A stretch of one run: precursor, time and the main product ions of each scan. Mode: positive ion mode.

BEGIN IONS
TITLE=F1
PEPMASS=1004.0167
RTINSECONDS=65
296.310 6
755.024 9
793.765 12
871.863 8
943.884 13
943.982 100
944.997 44
945.083 8
946.007 6
948.071 15
END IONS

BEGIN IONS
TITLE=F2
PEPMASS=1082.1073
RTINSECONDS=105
107.969 16
115.056 5
133.984 12
144.081 100
161.107 73
161.173 8
162.111 19
165.062 20
211.091 9
674.212 14
772.718 13
922.001 17
935.782 10
944.019 8
1005.947 9
1056.928 13
END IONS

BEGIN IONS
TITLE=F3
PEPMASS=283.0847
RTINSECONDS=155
96.046 12
136.060 100
137.061 12
145.958 16
152.958 12
158.965 12
165.018 16
167.098 14
195.138 12
198.920 12
211.167 16
217.897 10
219.215 12
219.923 14
230.147 16
230.936 28
242.953 12
243.887 10
248.898 11
260.917 16
260.965 10
281.229 14
END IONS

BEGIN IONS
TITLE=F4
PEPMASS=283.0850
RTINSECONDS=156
113.099 10
120.043 10
136.063 100
137.066 21
153.123 11
160.981 7
169.937 8
176.898 8
183.965 10
191.943 13
201.096 10
215.948 9
216.905 10
223.105 11
226.922 10
232.943 8
235.880 14
244.917 10
257.933 14
262.034 10
263.902 8
280.845 8
END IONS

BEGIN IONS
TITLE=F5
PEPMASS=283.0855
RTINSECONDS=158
68.924 14
100.989 11
105.070 12
123.004 13
125.019 11
135.117 13
136.062 100
137.062 11
143.998 10
153.059 10
165.090 14
169.051 11
187.121 12
201.093 12
209.945 11
211.158 12
226.907 12
241.172 10
242.953 11
244.933 11
263.121 11
263.899 12
END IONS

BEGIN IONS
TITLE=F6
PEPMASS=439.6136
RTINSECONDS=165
129.104 18
136.062 100
152.061 16
155.082 16
161.067 15
211.094 13
213.161 14
216.089 37
217.084 15
234.106 16
283.248 16
307.873 15
313.204 15
313.841 23
332.075 35
337.183 15
344.137 14
346.248 14
354.889 16
372.874 15
389.892 16
420.758 16
END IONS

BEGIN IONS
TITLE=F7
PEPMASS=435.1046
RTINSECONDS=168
64.063 18
112.051 15
133.991 14
136.062 100
152.058 13
161.057 24
174.058 15
187.143 14
188.108 14
200.986 12
216.087 25
265.094 21
273.141 16
329.138 12
332.076 14
333.943 14
342.131 14
354.398 16
355.362 15
386.235 15
386.282 14
417.860 15
END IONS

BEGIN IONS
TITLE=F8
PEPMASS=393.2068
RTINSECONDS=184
116.073 5
129.097 6
139.151 6
145.101 6
149.022 7
157.138 5
162.127 5
164.081 6
183.027 6
187.126 7
214.156 6
230.135 6
262.192 6
274.999 6
285.836 5
289.011 5
290.919 6
309.913 6
311.160 6
323.186 5
357.150 7
393.208 100
END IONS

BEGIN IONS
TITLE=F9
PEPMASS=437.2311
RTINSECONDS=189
101.948 7
120.082 7
123.013 8
129.099 7
139.085 7
140.080 8
143.087 6
170.080 8
197.086 7
202.107 7
203.059 7
226.155 7
227.108 8
274.893 6
291.126 7
297.198 6
321.221 6
321.396 6
324.884 9
324.920 8
348.871 6
437.234 100
END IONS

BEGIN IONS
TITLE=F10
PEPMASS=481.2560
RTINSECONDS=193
130.069 7
155.082 10
184.038 7
184.108 9
196.977 9
212.061 8
228.198 9
238.079 9
296.701 9
322.124 8
328.174 8
342.883 8
347.408 10
348.195 9
352.120 8
352.856 8
371.926 11
385.851 7
387.894 8
395.302 7
414.227 8
481.263 100
END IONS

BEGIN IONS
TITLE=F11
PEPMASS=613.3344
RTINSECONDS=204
104.053 84
191.122 71
244.127 81
303.111 78
325.160 68
328.099 82
330.833 82
332.693 88
335.133 75
367.178 97
383.989 84
386.880 70
394.832 68
406.760 70
439.925 70
446.890 73
454.439 90
489.832 71
491.282 79
508.276 78
538.292 84
541.937 100
END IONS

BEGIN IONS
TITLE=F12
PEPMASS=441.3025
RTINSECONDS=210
116.071 35
121.063 18
171.083 16
185.165 100
186.171 38
189.053 16
199.180 18
200.182 16
213.159 83
229.154 49
265.077 16
267.149 16
272.924 22
285.107 16
288.859 21
293.140 16
312.201 18
319.170 16
323.254 17
340.925 23
352.367 19
363.955 21
END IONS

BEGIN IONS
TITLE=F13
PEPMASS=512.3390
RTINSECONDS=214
116.070 16
132.988 11
143.118 42
157.173 11
171.115 100
172.117 10
199.181 16
200.081 10
213.048 11
214.153 10
229.162 23
235.092 10
239.178 26
240.175 10
280.162 11
284.198 82
286.200 10
305.114 13
336.041 11
390.891 10
429.391 13
437.853 11
END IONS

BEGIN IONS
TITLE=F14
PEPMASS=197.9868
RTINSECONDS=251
115.976 11
116.066 5
120.951 7
131.950 10
134.943 23
138.952 100
138.975 7
139.948 15
140.958 30
153.966 13
156.963 58
157.966 17
158.969 25
163.984 15
174.973 23
175.986 10
176.210 6
176.974 11
192.978 11
194.990 14
END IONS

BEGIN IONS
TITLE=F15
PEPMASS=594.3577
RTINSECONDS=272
104.107 81
105.111 14
132.098 26
143.083 15
179.128 14
189.127 18
198.861 15
219.053 17
228.132 14
235.049 14
235.101 14
238.120 17
378.952 15
388.848 14
414.795 15
472.831 15
558.334 44
559.350 16
576.351 100
577.351 56
578.351 15
594.365 28
END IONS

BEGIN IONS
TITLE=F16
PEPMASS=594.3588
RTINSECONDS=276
104.107 56
132.103 24
153.051 9
209.084 9
265.149 9
299.040 10
309.130 10
316.201 9
350.378 9
392.462 10
438.878 9
443.950 8
469.021 8
498.315 12
527.208 9
558.341 33
559.356 14
560.333 11
576.351 100
577.358 42
578.357 9
594.364 49
END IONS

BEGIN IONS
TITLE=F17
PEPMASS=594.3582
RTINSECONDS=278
104.107 46
124.968 16
132.100 36
139.013 15
149.060 15
158.108 14
175.073 15
175.108 19
187.107 15
218.079 18
243.086 17
290.180 16
374.024 15
423.010 19
443.095 15
558.337 44
559.339 24
559.393 15
576.353 100
577.353 48
578.344 19
594.366 45
END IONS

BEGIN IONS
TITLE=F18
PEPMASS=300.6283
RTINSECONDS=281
107.083 36
121.105 34
131.999 38
155.042 38
168.922 32
172.087 32
194.091 32
196.098 35
198.090 35
199.075 33
212.112 40
218.003 38
218.945 39
221.114 57
234.102 36
243.074 34
244.003 43
244.134 100
245.131 37
251.051 42
253.140 59
294.098 35
END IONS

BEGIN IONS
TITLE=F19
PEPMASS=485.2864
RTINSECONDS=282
124.122 15
264.158 17
278.170 16
320.249 18
327.112 17
330.685 16
337.252 33
337.305 19
338.260 20
397.105 22
400.121 19
412.286 100
413.030 16
413.285 45
417.056 24
430.298 70
431.296 33
448.307 28
471.296 16
480.168 16
482.264 16
483.256 33
END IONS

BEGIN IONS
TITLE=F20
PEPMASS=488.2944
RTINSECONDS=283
122.978 8
123.075 7
141.043 7
165.026 8
166.962 7
173.015 9
193.125 7
248.042 8
251.057 8
322.038 7
334.034 11
342.231 7
365.019 7
372.247 7
384.879 9
394.144 7
412.015 7
413.257 7
414.259 10
470.288 16
482.810 11
488.297 100
END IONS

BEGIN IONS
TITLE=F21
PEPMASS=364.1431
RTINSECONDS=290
112.077 23
117.065 21
133.100 24
149.130 26
158.997 35
159.116 22
181.046 23
193.120 24
193.155 20
202.089 20
205.083 20
219.056 21
228.055 21
234.089 30
273.113 20
279.040 23
282.115 79
283.121 100
284.119 22
311.066 32
345.164 25
362.237 38
END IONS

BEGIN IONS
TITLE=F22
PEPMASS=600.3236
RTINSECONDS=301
57.030 12
105.070 11
109.103 13
121.067 12
124.015 11
137.098 14
157.123 14
159.115 11
163.117 13
184.075 100
205.129 10
217.108 10
232.120 11
241.066 11
275.220 11
341.186 12
366.968 12
408.186 14
412.839 12
420.889 11
454.075 11
473.471 11
END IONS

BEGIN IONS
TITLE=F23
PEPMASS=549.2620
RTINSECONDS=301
163.073 14
184.070 15
209.119 11
215.034 11
241.089 11
263.134 12
311.164 13
335.377 11
348.258 12
358.121 20
364.149 11
387.208 17
424.366 13
427.212 12
435.798 11
440.163 18
451.487 14
482.141 11
486.850 12
518.213 11
547.253 32
549.263 100
END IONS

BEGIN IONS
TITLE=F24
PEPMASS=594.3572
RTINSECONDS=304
104.107 11
132.100 17
171.096 8
178.109 9
181.091 8
237.144 8
239.118 8
267.113 8
285.127 9
335.184 9
354.240 9
365.141 12
373.178 15
398.240 8
405.164 8
418.748 9
438.815 9
446.368 8
456.261 8
496.465 8
559.181 9
594.360 100
END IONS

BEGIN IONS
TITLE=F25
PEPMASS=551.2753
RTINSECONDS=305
139.078 12
167.028 11
173.093 11
195.079 12
219.062 12
222.112 11
233.082 11
251.157 12
259.104 12
267.129 14
295.126 12
353.937 12
358.437 12
416.068 11
424.481 13
432.013 13
435.233 11
437.216 11
458.342 15
548.249 23
549.272 100
551.283 90
END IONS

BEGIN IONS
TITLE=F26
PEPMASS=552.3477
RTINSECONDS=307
104.108 30
105.066 18
132.102 43
164.150 15
171.002 16
184.075 57
191.119 22
217.122 15
234.125 16
289.177 17
297.205 15
335.176 23
345.182 17
371.170 22
409.216 18
414.178 15
534.342 81
535.346 42
536.354 23
549.271 33
550.275 17
552.353 100
END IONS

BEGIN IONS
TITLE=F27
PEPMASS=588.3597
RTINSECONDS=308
104.106 49
152.156 15
157.128 13
161.102 16
184.073 100
186.077 15
197.116 16
219.068 13
249.089 14
258.103 13
307.189 13
373.043 13
404.023 18
405.313 13
409.896 15
430.203 14
439.174 14
489.171 13
511.242 15
530.370 14
571.345 15
588.364 29
END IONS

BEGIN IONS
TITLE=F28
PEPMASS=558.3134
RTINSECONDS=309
98.984 8
104.108 15
119.087 8
124.999 9
137.093 9
169.087 9
184.073 100
209.072 9
211.031 8
223.143 9
236.148 9
307.151 10
353.234 7
366.157 8
378.963 10
395.342 8
398.033 7
408.174 10
460.432 11
461.137 7
469.125 7
481.219 9
END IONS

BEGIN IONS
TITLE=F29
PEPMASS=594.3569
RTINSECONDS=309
96.054 14
104.106 45
105.111 14
132.101 26
184.072 14
185.074 15
202.065 13
227.057 19
249.115 14
257.119 13
281.162 15
305.142 14
313.239 13
315.161 16
353.073 14
388.228 13
463.426 14
488.872 14
493.260 16
592.272 16
592.324 22
594.363 100
END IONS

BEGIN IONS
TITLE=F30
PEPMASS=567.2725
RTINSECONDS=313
121.100 19
155.032 20
156.038 31
157.047 18
171.026 18
173.128 23
181.080 20
201.040 21
233.113 23
258.083 23
266.054 22
331.101 61
345.101 18
358.123 57
413.179 19
441.176 100
442.178 36
442.245 30
469.780 21
549.299 23
565.258 24
565.329 19
END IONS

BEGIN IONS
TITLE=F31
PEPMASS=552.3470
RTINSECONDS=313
104.107 83
123.077 20
130.046 23
132.102 37
161.097 19
184.072 45
204.927 20
243.105 19
255.119 19
319.106 19
327.216 22
339.153 19
344.665 23
376.986 20
407.178 21
422.180 19
534.339 64
535.338 46
549.319 19
550.269 21
550.332 100
552.353 80
END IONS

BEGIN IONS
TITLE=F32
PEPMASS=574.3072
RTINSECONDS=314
104.108 21
120.071 6
136.079 5
143.069 7
144.065 6
177.094 7
181.022 7
184.074 100
185.076 13
185.109 7
203.147 7
210.173 8
239.094 6
258.110 5
316.874 6
349.377 6
419.192 6
435.267 7
448.208 15
449.861 7
453.278 7
483.265 6
END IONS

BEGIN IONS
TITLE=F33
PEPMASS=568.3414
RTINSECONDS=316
104.109 16
132.102 19
169.085 9
171.065 9
173.135 8
185.052 8
221.114 10
331.105 26
332.107 9
344.133 8
345.164 9
358.128 11
359.674 9
364.194 9
369.171 8
373.140 11
407.210 8
441.182 12
442.243 100
443.247 27
549.271 9
568.345 9
END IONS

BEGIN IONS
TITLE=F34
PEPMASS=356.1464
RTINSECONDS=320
127.041 28
131.000 47
147.030 72
156.037 54
158.996 50
160.002 22
173.131 26
182.035 26
191.020 22
191.041 46
194.096 29
200.024 25
219.018 32
219.052 27
221.034 25
228.055 72
233.049 23
275.123 100
293.055 57
311.063 25
313.147 63
356.150 85
END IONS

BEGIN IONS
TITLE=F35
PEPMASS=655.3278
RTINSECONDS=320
93.070 31
97.028 31
107.071 21
127.040 37
133.102 28
134.108 38
145.052 57
145.101 34
155.083 35
159.120 33
170.088 21
171.044 21
175.148 29
183.068 33
183.119 23
211.150 24
215.181 24
229.196 24
239.181 30
257.196 48
331.231 100
332.228 32
END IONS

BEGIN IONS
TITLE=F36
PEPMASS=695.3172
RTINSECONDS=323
104.104 11
155.107 10
264.132 8
267.051 8
321.114 9
346.207 10
357.142 11
363.173 10
391.206 10
403.287 8
447.853 8
453.095 9
533.253 8
535.286 12
565.273 10
583.334 8
588.792 8
591.926 9
593.316 9
635.993 9
693.363 12
695.323 100
END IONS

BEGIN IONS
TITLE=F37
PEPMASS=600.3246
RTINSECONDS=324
93.073 7
120.088 9
125.095 8
146.994 8
155.112 8
166.068 9
184.074 100
186.080 8
187.148 7
226.120 9
237.101 8
277.063 7
325.897 10
357.925 8
378.894 8
412.124 9
437.195 8
472.182 9
475.257 8
497.282 9
501.190 7
541.282 11
END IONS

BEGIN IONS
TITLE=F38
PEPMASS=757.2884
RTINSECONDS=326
177.107 23
235.043 20
256.191 19
294.068 22
321.048 74
321.168 20
323.049 20
357.176 25
384.079 20
393.189 19
395.113 20
403.207 20
409.031 21
417.202 19
437.094 60
439.137 20
453.121 23
455.106 100
456.124 26
697.384 28
713.305 34
714.322 28
END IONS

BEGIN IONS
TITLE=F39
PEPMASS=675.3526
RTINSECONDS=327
121.100 32
131.087 31
133.104 28
135.116 23
145.049 30
149.134 25
159.117 36
161.131 58
163.061 25
163.148 24
171.117 27
175.149 47
215.182 31
229.195 26
231.210 40
241.196 100
259.207 89
260.206 38
277.216 27
333.240 26
351.249 47
673.336 28
END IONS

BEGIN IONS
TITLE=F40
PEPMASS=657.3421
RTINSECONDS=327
115.039 35
121.102 33
129.055 39
143.095 22
145.050 41
159.124 30
160.123 24
161.132 39
163.067 28
173.101 37
175.117 25
189.113 23
214.162 25
216.182 22
241.192 32
257.189 33
331.237 32
331.267 32
333.242 100
363.245 26
441.257 23
493.281 31
END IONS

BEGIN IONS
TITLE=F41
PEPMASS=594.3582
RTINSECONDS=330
104.105 33
132.101 100
133.105 13
176.091 19
250.124 22
293.152 12
306.154 90
307.159 19
308.177 11
331.112 11
333.274 11
346.185 36
347.189 16
386.199 14
386.224 13
387.226 23
404.235 13
468.259 63
548.312 12
576.337 13
591.378 12
594.363 19
END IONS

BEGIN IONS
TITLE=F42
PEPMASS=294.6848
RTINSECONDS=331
97.063 10
101.950 9
111.040 10
123.081 18
125.001 26
129.052 9
149.099 9
151.111 9
167.149 15
173.109 8
175.115 8
175.142 9
179.145 17
180.148 9
184.073 100
185.075 10
211.984 9
229.059 10
248.201 9
261.224 16
264.216 10
272.960 11
END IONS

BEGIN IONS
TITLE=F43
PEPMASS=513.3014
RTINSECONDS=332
93.068 10
105.070 18
107.086 12
109.101 10
120.091 9
121.101 16
124.999 14
133.100 13
139.075 10
145.101 13
147.118 20
159.118 15
161.131 22
175.149 31
177.161 10
184.073 100
185.135 18
193.155 10
231.170 18
241.192 11
242.198 12
259.206 39
END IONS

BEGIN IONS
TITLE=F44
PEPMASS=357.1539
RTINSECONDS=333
93.070 20
119.086 20
131.002 37
143.003 30
147.030 23
156.037 57
158.998 29
177.162 19
183.043 19
189.023 18
194.913 23
195.110 30
201.012 17
201.130 17
219.051 46
228.055 58
251.006 19
259.050 18
276.131 100
293.053 30
306.931 18
338.944 18
END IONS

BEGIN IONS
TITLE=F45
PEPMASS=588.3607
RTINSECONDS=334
104.107 41
106.050 4
107.087 4
133.107 9
173.020 12
175.150 4
184.074 100
207.146 5
258.114 8
285.260 6
295.246 6
331.266 12
346.663 5
350.270 4
387.288 16
402.213 5
405.300 20
406.300 9
485.268 7
503.280 10
570.360 6
588.363 23
END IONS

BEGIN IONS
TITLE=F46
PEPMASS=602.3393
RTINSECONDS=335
104.107 72
105.107 19
184.075 100
185.074 29
240.105 21
295.242 18
299.105 18
302.024 19
315.158 21
319.195 18
335.217 18
357.166 19
357.180 25
387.213 19
417.256 18
437.311 19
441.985 22
458.221 31
476.237 31
568.332 20
582.399 43
584.406 27
END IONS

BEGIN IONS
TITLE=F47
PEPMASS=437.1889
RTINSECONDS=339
123.077 6
127.038 4
161.094 5
191.111 5
207.037 4
208.115 6
213.077 8
219.112 4
231.178 5
234.104 4
253.110 5
257.150 5
289.102 6
303.118 5
311.175 4
321.093 4
375.249 5
381.120 5
401.228 5
402.113 4
417.258 4
437.195 100
END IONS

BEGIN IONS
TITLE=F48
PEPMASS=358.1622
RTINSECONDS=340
135.116 19
147.031 50
156.037 95
165.045 21
171.029 20
182.033 27
201.006 28
210.049 19
219.050 21
228.061 87
229.057 18
235.048 20
237.062 46
261.032 27
263.077 19
277.138 100
279.143 19
293.053 82
294.058 28
311.066 22
317.187 29
358.165 60
END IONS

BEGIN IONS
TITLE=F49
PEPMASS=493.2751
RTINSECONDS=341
91.054 64
97.029 100
105.068 52
107.085 33
117.068 51
119.086 81
121.101 40
127.037 72
129.054 36
129.071 37
131.086 49
133.102 40
147.120 67
159.117 38
161.133 69
163.154 27
169.101 38
201.076 29
215.178 43
219.212 28
229.197 29
331.230 30
END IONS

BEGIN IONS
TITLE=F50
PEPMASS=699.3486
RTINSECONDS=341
193.119 49
197.091 60
237.113 49
275.121 100
310.165 46
315.151 65
323.139 47
331.058 46
365.175 48
375.145 48
422.135 54
438.197 56
442.726 61
485.261 51
509.297 47
529.125 55
530.763 80
531.265 57
569.065 49
599.196 46
639.235 70
686.567 51
END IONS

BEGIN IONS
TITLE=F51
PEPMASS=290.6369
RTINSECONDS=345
91.056 24
104.107 34
105.066 26
112.988 20
115.960 18
124.999 55
149.038 19
158.040 19
162.947 63
166.060 39
170.093 18
181.027 21
184.073 100
203.056 17
210.969 27
236.939 17
240.101 92
242.067 17
252.114 20
258.042 23
284.116 20
285.150 19
END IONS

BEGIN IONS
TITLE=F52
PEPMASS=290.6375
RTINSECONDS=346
104.107 33
109.103 34
112.016 36
125.001 65
131.088 39
133.110 47
137.009 34
149.094 33
159.050 42
162.950 37
173.128 36
180.956 35
181.028 33
181.059 35
182.041 40
184.072 100
191.946 39
226.021 34
236.983 38
240.030 34
240.098 87
255.001 40
END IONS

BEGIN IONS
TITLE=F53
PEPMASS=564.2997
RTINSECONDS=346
121.098 26
135.110 21
146.982 100
179.144 22
201.165 30
215.185 20
216.167 22
267.158 18
307.702 20
329.115 24
350.129 17
357.274 19
359.259 25
365.247 26
381.241 37
382.229 26
389.955 18
451.208 18
455.488 19
505.230 48
518.272 19
564.305 26
END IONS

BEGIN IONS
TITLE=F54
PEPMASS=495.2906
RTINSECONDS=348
97.028 75
105.068 61
107.085 38
111.077 31
117.069 48
119.084 53
121.101 67
127.039 81
131.085 51
133.101 80
145.052 33
147.118 45
149.133 35
157.104 40
161.134 100
171.116 31
175.150 30
184.075 60
199.145 30
201.079 33
259.204 39
333.243 46
END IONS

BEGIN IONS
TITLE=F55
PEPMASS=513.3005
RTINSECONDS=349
104.109 34
107.085 30
123.118 30
133.099 44
135.116 32
137.135 30
147.117 96
159.115 39
161.135 65
175.114 32
175.149 54
185.134 30
187.151 46
189.135 29
195.141 28
203.147 28
241.198 50
242.204 26
259.205 100
277.213 48
511.283 76
513.296 30
END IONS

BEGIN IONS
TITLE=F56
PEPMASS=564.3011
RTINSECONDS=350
104.107 46
104.126 13
105.108 15
124.075 11
146.980 34
161.138 11
191.067 12
239.026 12
255.119 10
349.861 10
370.408 12
381.232 16
381.253 10
412.496 12
442.475 11
505.230 100
506.235 57
507.238 10
524.270 15
525.264 10
536.355 10
564.307 18
END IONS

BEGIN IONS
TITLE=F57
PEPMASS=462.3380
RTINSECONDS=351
93.070 12
104.106 100
109.098 14
132.101 41
159.083 12
172.105 13
175.113 18
187.154 15
232.145 13
239.082 15
251.180 14
276.133 12
278.140 13
327.138 18
335.185 20
357.203 13
362.890 12
363.440 13
375.250 12
377.184 17
404.216 12
407.236 15
END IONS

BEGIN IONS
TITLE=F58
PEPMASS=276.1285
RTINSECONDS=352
91.055 11
92.057 13
98.975 14
105.069 15
110.011 9
110.975 14
119.086 11
131.001 100
133.103 15
147.033 16
149.012 34
156.037 27
165.041 11
170.077 9
170.996 11
173.005 14
191.025 25
201.004 10
203.024 15
217.037 11
227.022 13
251.047 10
END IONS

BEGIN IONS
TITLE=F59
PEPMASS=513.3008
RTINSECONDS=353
104.109 23
105.071 22
109.099 26
115.039 21
121.101 25
123.082 22
133.100 32
135.115 26
145.097 22
149.138 22
159.120 24
161.097 21
161.132 100
163.149 31
171.116 36
175.147 45
199.151 27
217.200 21
231.174 22
241.196 40
259.207 70
511.285 61
END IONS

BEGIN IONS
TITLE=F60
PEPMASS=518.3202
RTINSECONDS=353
98.994 15
136.116 18
149.128 19
159.113 18
184.074 100
207.181 22
235.052 16
244.992 15
258.110 23
271.129 18
281.075 18
307.256 20
309.183 16
333.169 15
334.849 16
375.165 22
385.039 16
398.904 16
432.407 20
432.477 19
457.255 22
458.215 18
END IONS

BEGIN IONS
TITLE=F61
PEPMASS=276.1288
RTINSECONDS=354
93.070 20
98.977 20
99.984 33
105.070 29
107.085 23
119.085 31
121.104 39
131.001 81
132.088 21
149.013 50
152.949 21
155.003 20
156.037 100
161.077 20
167.098 23
169.018 21
173.135 20
185.003 22
192.105 23
211.065 21
221.037 21
230.001 21
END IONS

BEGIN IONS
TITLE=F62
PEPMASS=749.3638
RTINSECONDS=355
126.029 6
184.073 7
251.126 6
254.874 6
323.100 7
341.179 7
383.178 8
393.188 7
393.248 6
406.186 6
409.144 7
421.003 7
423.289 8
441.207 7
482.206 8
484.267 6
494.140 6
512.174 6
553.380 7
587.313 6
662.237 7
749.369 100
END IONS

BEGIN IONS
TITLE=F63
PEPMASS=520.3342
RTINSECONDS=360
95.075 9
107.962 7
123.044 8
125.000 13
166.060 7
184.073 100
185.080 8
219.071 9
225.049 7
240.996 8
248.082 7
265.142 7
269.068 7
277.205 7
292.132 7
313.119 7
348.886 8
350.944 9
386.477 7
445.180 10
482.101 7
500.931 7
END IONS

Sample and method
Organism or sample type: Acropora yongei
Acquired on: maXis
Method: C18 UPLC, positive ESI, maXis Q-TOF
Extract: 70% methanol
Material: coral tissue extract
Title: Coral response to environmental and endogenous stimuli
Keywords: coral, bleaching, growth, ontogeny
MassIVE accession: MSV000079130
